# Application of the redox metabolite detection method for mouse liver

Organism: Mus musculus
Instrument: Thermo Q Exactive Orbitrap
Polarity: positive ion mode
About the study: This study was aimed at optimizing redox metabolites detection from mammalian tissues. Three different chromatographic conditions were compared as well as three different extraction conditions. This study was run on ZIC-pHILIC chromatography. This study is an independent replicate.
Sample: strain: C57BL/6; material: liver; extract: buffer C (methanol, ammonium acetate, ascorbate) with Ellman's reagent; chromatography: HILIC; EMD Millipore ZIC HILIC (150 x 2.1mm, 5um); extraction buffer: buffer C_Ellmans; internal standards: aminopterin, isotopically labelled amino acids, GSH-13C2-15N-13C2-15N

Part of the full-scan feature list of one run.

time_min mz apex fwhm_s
2.47 288.217 8.9e5 6
2.47 239.148 6.5e5 6
2.47 239.066 3.3e5 6
2.49 287.232 3.4e5 6
2.49 416.147 3.1e5 10
2.52 226.099 2.9e5 15
2.54 74.096 1.3e7 27
2.54 240.078 1.3e7 19
2.54 209.073 4.1e5 16
2.57 195.123 1.3e6 13
2.57 195.057 4.5e5 15
2.57 205.041 2.8e5 16
2.59 237.105 3.0e6 16
2.62 221.111 4.0e7 18
2.62 222.109 2.7e5 18
2.67 221.106 4.8e5 19
2.69 242.094 4.1e5 22
2.72 252.078 3.0e5 21
2.77 240.060 3.0e5 21
2.79 238.063 8.6e5 21
2.89 151.097 1.6e6 12
2.89 168.123 3.9e5 14
2.92 260.185 1.6e6 18
2.99 316.211 3.0e5 20
3.04 144.982 1.2e6 20
3.09 430.126 4.9e5 30
3.12 544.457 9.5e5 75
3.12 155.081 3.4e5 16
3.12 268.960 3.2e5 39
3.14 74.096 1.1e7 40
3.14 572.488 3.7e5 72
3.17 123.050 5.4e5 13
3.19 407.269 2.6e5 67
3.22 123.055 1.1e8 13
3.22 124.052 7.4e5 13
3.27 416.110 1.8e6 30
3.27 153.066 1.7e6 16
3.27 477.950 4.3e5 24
3.27 154.050 3.6e5 12
3.29 246.170 1.3e6 19
3.39 250.093 7.7e6 16
3.39 136.062 3.1e5 18
3.42 878.877 2.9e5 13
3.47 474.009 5.9e6 13
3.51 466.907 9.8e5 13
3.54 445.978 1.7e7 21
3.54 450.933 3.3e6 13
3.54 121.040 9.2e5 19
3.54 139.050 6.9e5 19
3.54 846.904 3.3e5 9
3.54 231.072 2.9e5 16
3.61 74.097 4.9e6 7
3.69 185.092 1.8e6 18
3.78 74.096 5.1e6 9
3.86 232.154 9.1e6 21
3.91 150.112 3.2e5 19
3.98 414.006 4.5e7 26
3.98 74.096 4.9e6 21
3.98 809.977 1.3e6 21
3.98 442.037 1.2e6 26
3.98 378.968 4.0e5 25
4.13 172.097 4.1e5 21
4.15 276.180 3.1e5 21
4.17 268.104 7.0e6 19
4.20 418.961 5.6e6 47
4.20 311.164 3.3e5 338
4.22 434.935 8.8e5 53
4.22 180.087 3.8e5 31
4.25 814.933 1.8e6 53
4.30 74.096 5.6e6 15
4.30 123.055 7.5e5 53
4.35 220.118 2.5e6 21
4.40 836.914 3.8e5 56
4.40 545.461 2.6e5 191
4.47 271.092 2.6e5 22
4.52 74.096 5.4e6 15
4.52 136.062 2.6e6 19
4.59 166.086 1.9e6 6
4.67 74.096 5.1e6 9
4.74 416.110 7.5e5 24
4.77 218.139 6.1e6 19
4.77 114.066 9.7e5 19
4.79 166.086 1.2e7 9
4.86 141.066 9.2e5 24
4.89 166.086 1.4e7 10
4.89 120.081 8.2e6 21
4.91 176.113 1.1e6 19
4.91 413.137 6.5e5 22
4.91 129.105 5.3e5 21
4.99 158.118 6.2e6 19
5.11 276.180 9.0e5 24
5.14 74.096 5.4e6 54
5.14 427.074 5.7e5 25
5.14 148.060 3.7e5 52
5.16 572.488 3.0e5 104
5.24 137.046 1.7e7 21
5.24 182.104 9.9e5 19
5.31 159.028 4.7e5 22
5.31 440.943 3.5e5 81
5.49 144.102 7.8e6 9
5.49 132.102 5.1e6 9
5.56 144.102 9.3e6 11
5.56 262.165 5.8e5 23
5.64 132.102 6.7e6 14
5.64 86.096 1.8e6 23
5.66 130.159 1.3e6 113
5.81 162.076 8.8e5 21
5.86 137.046 1.8e7 10
5.89 204.123 7.8e7 19
5.89 198.087 3.9e6 10
5.89 219.097 1.2e6 10
5.89 432.087 5.1e5 10
5.89 410.105 4.3e5 12
5.89 362.217 4.2e5 10
5.89 241.079 3.2e5 10
5.91 85.028 3.1e5 15
5.94 269.088 6.7e6 21
5.94 138.043 3.6e5 18
5.94 141.066 2.9e5 13
5.96 137.046 2.2e7 12
5.96 204.131 3.2e5 22
5.99 150.058 1.1e6 6
5.99 118.090 1.1e6 21
5.99 559.150 7.6e5 16
5.99 118.080 5.7e5 9
5.99 118.052 3.6e5 10
6.01 291.070 4.3e6 22
6.01 86.096 1.7e6 13
6.01 114.091 8.2e5 34
6.01 314.146 7.5e5 24
6.01 321.202 3.0e5 12
6.04 132.102 5.3e6 13
6.04 118.082 1.7e6 12
6.04 118.092 7.9e5 15
6.04 118.120 5.0e5 7
6.04 139.119 4.8e5 16
6.04 118.078 3.1e5 24
6.06 74.096 5.4e6 42
6.06 118.082 1.8e6 12
6.06 118.091 1.7e6 18
6.06 307.044 1.1e6 24
6.09 235.165 1.9e6 15
6.11 118.086 2.5e8 18
6.11 119.090 1.4e7 18
6.16 150.058 2.5e6 12
6.16 133.032 6.0e5 18
6.16 118.121 3.7e5 7
6.19 205.097 2.4e6 21
6.19 156.072 6.6e5 18
6.21 189.087 5.1e6 16
6.21 188.071 2.9e6 19
6.21 130.050 2.2e6 16
6.21 211.069 1.4e6 15
6.21 234.145 3.7e5 16
6.24 172.060 9.8e5 16
6.26 248.149 1.1e7 20
6.31 74.097 5.3e6 6
6.39 139.050 8.4e5 17
6.41 74.097 5.2e6 6
6.54 138.055 5.1e6 23
6.54 157.061 2.6e6 12
6.71 261.144 2.9e5 17
6.79 204.134 6.1e5 20
6.81 74.097 4.9e6 8
6.86 148.097 2.8e5 20
6.91 104.071 2.2e6 20
7.01 302.159 3.8e5 17
7.04 130.086 9.4e5 33
7.04 368.094 2.9e5 15
7.04 414.006 2.6e5 11
7.07 170.092 2.1e6 20
7.07 72.081 1.0e6 18
7.09 304.175 2.9e6 17
7.09 128.954 3.1e5 95
7.12 124.087 3.0e5 27
7.17 74.096 6.3e6 33
7.17 284.099 2.8e5 21
7.24 786.164 8.9e5 18
7.34 166.072 4.1e5 30
7.37 130.159 1.2e6 51
7.37 114.091 6.8e5 80
7.37 240.109 4.4e5 23
7.39 74.096 7.8e6 15
7.39 238.099 1.3e6 12
7.39 224.084 8.1e5 11
7.42 116.071 1.7e7 17
7.42 122.084 1.7e6 17
7.42 70.065 3.5e5 18
7.42 115.050 3.2e5 15
7.44 133.061 4.1e5 17
7.44 291.105 3.1e5 15
7.44 588.110 3.0e5 14
7.47 160.097 1.0e6 18
7.49 182.081 4.2e6 18
7.49 165.055 1.0e6 18
7.49 136.076 8.3e5 18
7.49 123.044 3.4e5 18
7.49 189.123 2.9e5 18
7.52 153.041 9.5e5 18
7.52 285.083 8.8e5 18
7.52 307.065 8.8e5 17
7.52 192.108 4.5e5 20
7.52 330.140 3.6e5 17
7.57 334.186 5.7e5 15
7.59 218.113 3.1e5 20
7.62 236.014 4.5e5 24
7.67 118.086 8.1e6 6
7.67 204.123 1.7e6 6
7.67 132.102 6.5e5 6
7.67 137.046 5.2e5 6
7.67 414.006 3.6e5 11
7.67 189.087 3.0e5 15
7.67 166.086 2.6e5 8
7.69 162.112 4.4e6 5
7.69 146.081 1.4e6 17
7.69 143.082 4.2e5 20
7.72 276.144 3.3e5 14
7.74 74.096 7.3e6 9
7.77 161.092 3.5e5 17
7.79 418.157 9.5e5 36
7.84 209.003 3.6e5 21
7.87 290.159 3.0e6 14
7.89 162.112 7.5e7 9
7.89 160.133 7.4e6 8
7.89 146.118 1.6e6 8
7.92 243.108 3.1e5 20
7.97 810.132 9.2e5 15
7.97 162.107 7.4e5 15
7.97 162.105 7.0e5 17
7.97 164.116 4.8e5 17
7.97 162.119 4.2e5 18
7.97 163.110 2.9e5 18
8.02 160.133 1.2e7 12
8.02 74.096 1.0e7 21
8.02 146.118 2.8e6 12
8.02 114.091 7.2e5 24
8.04 385.128 6.7e6 15
8.04 175.108 8.3e5 17
8.04 247.129 6.0e5 14
8.04 407.110 4.6e5 15
8.04 139.123 3.4e5 50
8.07 319.005 1.3e6 17
8.07 129.066 7.7e5 17
8.12 247.057 1.0e6 15
8.14 130.159 1.1e6 24
8.14 104.071 9.4e5 23
8.14 102.128 3.8e5 80
8.14 269.039 3.3e5 15
8.17 74.096 1.0e7 26
8.17 259.092 5.4e5 15
8.27 574.094 1.1e6 15
8.27 192.050 3.9e5 27
8.30 276.144 2.2e6 14
8.32 118.086 8.1e6 18
8.32 130.159 1.1e6 101
8.32 100.076 5.5e5 18
8.35 262.128 2.7e5 15
8.42 205.068 8.5e5 18
8.42 322.106 4.6e5 15
8.45 114.091 6.3e5 8
8.45 233.063 5.0e5 21
8.52 248.113 1.3e6 14
8.55 234.077 1.3e6 15
8.55 214.032 3.5e5 20
8.55 241.129 2.9e5 12
8.57 203.053 9.4e6 19
8.57 244.079 1.1e6 18
8.57 232.043 6.1e5 30
8.57 307.026 5.4e5 24
8.57 241.029 3.6e5 15
8.57 263.073 2.9e5 17
8.57 383.116 2.9e5 18
8.62 156.077 3.6e7 6
8.62 219.097 3.2e5 16
8.65 191.103 3.1e5 12
8.67 219.047 2.2e6 13
8.67 391.101 1.7e6 22
8.67 390.105 4.0e5 22
8.67 156.069 3.9e5 18
8.70 441.163 1.4e7 13
8.70 120.066 3.2e6 15
8.70 213.098 4.2e5 19
8.70 102.055 4.2e5 16
8.70 74.060 2.8e5 16
8.72 114.091 7.5e5 18
8.77 666.132 1.9e6 13
8.77 312.116 9.8e5 15
8.77 178.059 4.0e5 18
8.77 688.113 3.9e5 12
8.80 156.077 8.1e7 10
8.80 132.077 2.7e7 6
8.80 355.068 3.0e6 21
8.80 157.074 8.6e5 16
8.80 386.146 4.2e5 22
8.82 290.134 7.7e6 16
8.82 110.071 4.6e6 13
8.82 165.088 2.4e6 18
8.82 118.079 4.2e5 18
8.84 306.154 1.7e6 12
8.84 371.042 3.9e5 21
8.87 387.070 8.3e5 9
8.87 204.044 7.5e5 37
8.87 344.146 7.1e5 13
8.87 252.078 5.5e5 13
8.89 126.022 8.0e6 4
8.89 90.055 6.9e6 7
8.89 280.092 5.7e5 15
8.89 132.073 3.3e5 15
8.89 350.180 2.9e5 16
8.92 180.087 5.3e5 36
8.94 130.050 1.1e6 4
8.94 199.021 6.0e5 13
8.94 248.095 5.3e5 15
8.94 162.076 5.3e5 33
8.94 133.074 5.2e5 16
8.97 132.077 5.0e7 15
8.97 333.086 4.8e7 33
8.97 74.096 7.3e6 9
8.97 136.061 2.1e6 6
8.97 114.066 2.9e5 16
8.97 247.128 2.8e5 12
8.99 258.110 1.3e8 15
8.99 230.095 2.5e7 16
8.99 90.055 8.2e6 9
8.99 186.106 1.9e6 16
8.99 104.107 5.6e5 13
8.99 259.107 4.5e5 13
8.99 382.115 3.6e5 21
9.02 426.047 1.1e6 15
9.02 370.052 5.6e5 19
9.02 184.073 4.0e5 18
9.02 559.157 3.4e5 12
9.02 125.000 3.3e5 10
9.02 348.098 3.2e5 9
9.02 442.128 2.8e5 12
9.04 129.066 1.0e6 16
9.04 233.113 8.3e5 19
9.04 258.095 8.1e5 15
9.04 148.004 7.2e5 28
9.04 695.132 4.2e5 13
9.07 348.070 1.2e8 13
9.07 108.011 4.7e5 10
9.07 126.017 4.0e5 15
9.07 598.099 4.0e5 16
9.07 97.029 4.0e5 13
9.07 258.091 3.3e5 12
9.07 126.026 3.1e5 19
9.07 198.097 3.0e5 37
9.09 114.091 9.0e5 30
9.09 170.058 8.4e5 13
9.09 723.113 4.7e5 13
9.09 147.069 4.0e5 6
9.09 130.044 3.7e5 18
9.12 177.039 8.6e5 16
9.12 773.076 8.4e5 21
9.12 626.080 7.9e5 15
9.12 398.033 6.1e5 25
9.12 348.052 4.9e5 15
9.14 126.022 6.6e7 19
9.14 251.036 3.3e6 16
9.14 501.066 1.1e6 13
9.14 523.048 6.8e5 22
9.14 127.021 5.6e5 15
9.14 167.048 4.3e5 18
9.14 751.094 3.9e5 13
9.14 503.061 2.8e5 12
9.16 84.044 3.5e6 9
9.16 149.081 6.1e5 18
9.16 147.082 6.1e5 15
9.16 130.045 6.0e5 12
9.16 376.051 5.8e5 16
9.16 130.055 5.4e5 16
9.16 108.011 4.8e5 12
9.16 143.048 4.3e5 18
9.16 775.072 2.7e5 21
9.19 147.070 7.2e5 15
9.19 130.054 4.0e5 13
9.19 131.047 2.8e5 18
9.21 345.078 3.0e5 15
9.24 147.076 1.0e8 18
9.24 130.050 7.8e7 18
9.24 74.096 9.0e6 19
9.24 84.044 3.6e6 9
9.24 101.071 1.1e6 18
9.24 148.073 8.0e5 18
9.26 171.076 8.1e5 16
9.26 144.982 4.4e5 219
9.26 133.061 4.2e5 9
9.29 664.116 1.0e7 13
9.29 332.561 1.5e6 13
9.29 130.056 4.3e5 12
9.29 73.790 3.5e5 13
9.31 146.092 5.3e6 15
9.31 147.083 4.7e5 10
9.31 542.069 3.7e5 13
9.34 123.055 1.6e6 19
9.34 172.060 2.8e5 13
9.36 261.144 7.4e6 13
9.36 190.071 1.2e6 15
9.36 189.123 8.4e5 15
